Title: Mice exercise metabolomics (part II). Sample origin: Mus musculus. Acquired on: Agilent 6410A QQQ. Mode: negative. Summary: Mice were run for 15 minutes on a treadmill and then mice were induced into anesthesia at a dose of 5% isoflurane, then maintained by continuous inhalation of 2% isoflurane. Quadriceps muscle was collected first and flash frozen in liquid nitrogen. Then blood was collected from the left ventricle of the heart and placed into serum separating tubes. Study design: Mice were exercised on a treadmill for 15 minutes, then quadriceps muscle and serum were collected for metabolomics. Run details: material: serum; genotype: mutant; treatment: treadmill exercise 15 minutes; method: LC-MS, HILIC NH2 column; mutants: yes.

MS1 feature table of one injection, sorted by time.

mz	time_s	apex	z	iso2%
230.987	8	8.5e2	-	-
197.810	12	2.0e3	-	-
276.053	13	9.1e2	-	-
256.239	16	1.2e3	-	-
199.170	17	9.2e2	-	-
171.142	19	1.8e3	-	-
194.907	19	1.6e3	-	-
250.043	19	9.6e2	-	-
129.094	19	8.8e2	-	-
199.807	20	1.1e3	-	-
136.935	20	8.0e2	-	-
235.184	23	1.0e3	-	-
234.004	23	9.2e2	-	-
211.066	23	8.1e2	-	-
327.021	24	8.4e2	-	-
271.160	24	7.8e2	-	-
312.910	25	1.4e3	1	-
248.047	26	1.8e3	-	-
325.023	26	1.5e3	-	-
199.173	27	9.1e2	-	-
230.990	28	9.4e2	-	-
241.221	28	9.0e2	-	-
262.064	28	8.7e2	-	-
233.926	30	1.1e3	-	-
288.911	31	2.3e3	-	-
256.238	32	1.3e3	-	-
274.052	33	1.7e3	-	-
330.978	33	7.8e2	-	-
199.804	37	1.1e3	-	-
233.001	37	9.1e2	-	-
185.153	37	7.8e2	-	-
288.070	38	8.6e2	-	-
271.088	39	1.3e3	-	-
261.057	40	3.4e3	-	-
199.172	44	1.0e3	-	-
136.937	47	9.3e2	-	-
227.205	48	1.2e3	-	-
284.270	48	9.2e2	-	-
124.009	48	8.3e2	-	-
241.218	51	1.2e3	-	-
250.040	52	8.9e2	-	-
326.032	54	1.0e3	-	-
209.071	56	1.2e3	-	-
230.988	56	1.0e3	-	-
806.990	56	8.2e2	-	-
276.052	58	8.4e2	-	-
332.919	59	9.0e2	-	-
92.930	59	8.1e2	-	-
124.010	61	8.4e2	-	-
160.844	63	7.9e2	-	-
233.928	65	1.0e3	-	-
235.184	66	9.9e2	-	-
336.899	67	9.4e2	-	-
274.054	69	1.7e3	-	-
209.067	69	8.8e2	-	-
248.045	70	2.0e3	-	-
256.239	70	1.6e3	-	-
227.201	71	1.2e3	-	-
136.893	72	9.3e2	-	-
330.977	72	8.9e2	-	-
316.066	72	8.8e2	-	-
330.084	73	9.7e2	-	-
312.909	74	1.5e3	-	-
180.992	74	9.2e2	-	-
234.921	74	8.4e2	-	-
345.093	76	1.2e3	-	-
271.089	76	1.1e3	-	-
210.932	77	3.6e3	-	-
265.147	77	8.7e2	-	-
209.070	78	1.1e3	-	-
248.044	79	1.8e3	-	-
194.908	80	1.5e3	-	-
271.158	80	7.9e2	-	-
325.023	81	1.4e3	-	-
345.090	81	1.3e3	-	-
248.046	83	1.8e3	-	-
327.016	83	1.0e3	-	-
258.923	85	2.0e3	-	-
241.218	87	9.6e2	-	-
234.924	89	1.0e3	-	-
271.087	90	1.1e3	-	-
329.095	91	8.5e2	-	-
331.102	91	8.0e2	-	-
704.513	92	2.1e3	-	-
684.592	93	2.1e3	-	-
330.978	93	9.0e2	-	-
575.475	93	8.5e2	-	-
227.202	94	1.5e3	-	-
723.512	94	1.1e3	-	-
657.516	94	1.1e3	-	-
121.031	94	1.0e3	-	-
280.986	94	9.1e2	-	-
309.225	95	2.3e3	-	-
683.581	95	2.0e3	-	-
327.235	95	1.6e3	1	-
586.496	95	1.4e3	-	-
279.234	95	1.4e3	-	-
614.526	95	1.2e3	1	-
536.507	95	8.9e2	-	-
724.521	95	8.4e2	-	-
725.533	96	3.3e3	1	-
727.548	96	3.2e3	1	30
281.251	96	2.7e3	-	-
654.536	96	2.5e3	-	-
596.528	96	2.5e3	1	-
235.183	96	2.2e3	-	-
171.140	96	2.1e3	-	-
585.344	96	1.8e3	-	-
681.570	96	1.4e3	-	-
284.270	96	1.3e3	-	-
562.523	96	9.9e2	-	-
411.247	96	9.9e2	-	-
697.504	96	9.4e2	1	-
711.528	96	8.6e2	-	-
673.497	96	8.2e2	-	-
618.523	96	7.8e2	-	-
706.631	97	1.9e3	-	-
638.568	97	7.8e2	-	-
410.328	98	3.0e3	1	-
426.358	98	2.9e3	1	-
415.304	98	2.6e3	1	-
334.313	98	1.2e3	-	-
899.496	98	9.1e2	-	-
352.320	99	2.0e3	-	-
900.513	100	1.8e3	1	-
473.220	100	1.5e3	-	-
428.341	100	1.1e3	-	-
916.470	100	8.9e2	-	-
386.288	100	7.8e2	-	-
878.590	101	3.4e3	1	47
895.606	101	2.8e3	1	24
854.572	101	2.4e3	-	-
898.492	101	2.0e3	-	-
388.295	101	1.5e3	-	-
872.595	101	1.4e3	-	-
404.289	101	1.0e3	-	-
365.248	101	1.0e3	-	-
916.492	101	7.8e2	-	-
445.188	102	3.5e3	-	-
767.534	102	2.8e3	-	-
812.532	102	2.4e3	-	-
788.539	102	2.1e3	-	-
778.553	102	1.9e3	-	-
834.537	102	1.2e3	-	-
744.555	102	1.2e3	-	-
746.491	102	1.2e3	-	-
776.553	102	1.1e3	-	-
823.575	102	9.7e2	-	-
721.482	102	9.3e2	-	-
806.990	102	9.0e2	-	-
803.559	102	8.8e2	-	-
886.552	102	8.8e2	-	-
697.491	102	8.5e2	1	-
824.544	103	1.8e3	-	-
751.464	103	1.0e3	-	-
474.229	103	8.7e2	-	-
740.506	104	1.4e3	-	-
334.145	104	8.1e2	-	-
626.348	105	3.5e3	1	-
604.315	105	2.6e3	1	-
582.372	105	2.6e3	1	-
628.334	105	2.4e3	1	-
480.310	105	2.0e3	1	-
584.358	105	1.9e3	-	-
208.073	105	1.8e3	-	-
580.345	105	1.7e3	-	-
578.323	105	1.4e3	1	-
529.287	105	1.3e3	-	-
489.282	105	1.2e3	-	-
177.043	105	1.1e3	-	-
271.089	105	9.6e2	-	-
560.329	105	9.5e2	-	-
830.560	105	7.8e2	-	-
193.056	106	2.6e3	-	-
388.133	106	1.1e3	-	-
528.293	106	9.2e2	-	-
880.028	106	9.1e2	-	-
737.532	106	9.0e2	-	-
845.566	107	2.5e3	-	-
529.294	107	1.2e3	-	-
230.989	107	1.0e3	-	-
635.362	107	9.4e2	-	-
552.317	107	8.9e2	-	-
141.018	108	2.6e3	-	-
852.553	108	1.6e3	-	-
661.373	108	1.1e3	-	-
515.283	108	1.0e3	-	-
486.254	108	8.7e2	-	-
345.092	109	1.6e3	-	-
501.270	109	1.2e3	1	-
331.110	109	1.0e3	-	-
513.289	109	8.6e2	-	-
895.585	109	8.4e2	-	-
134.897	110	2.5e3	-	-
208.936	110	2.3e3	-	-
195.812	110	2.1e3	-	-
274.055	110	1.9e3	-	-
199.807	110	1.5e3	-	-
517.272	110	1.0e3	-	-
136.893	110	8.9e2	-	-
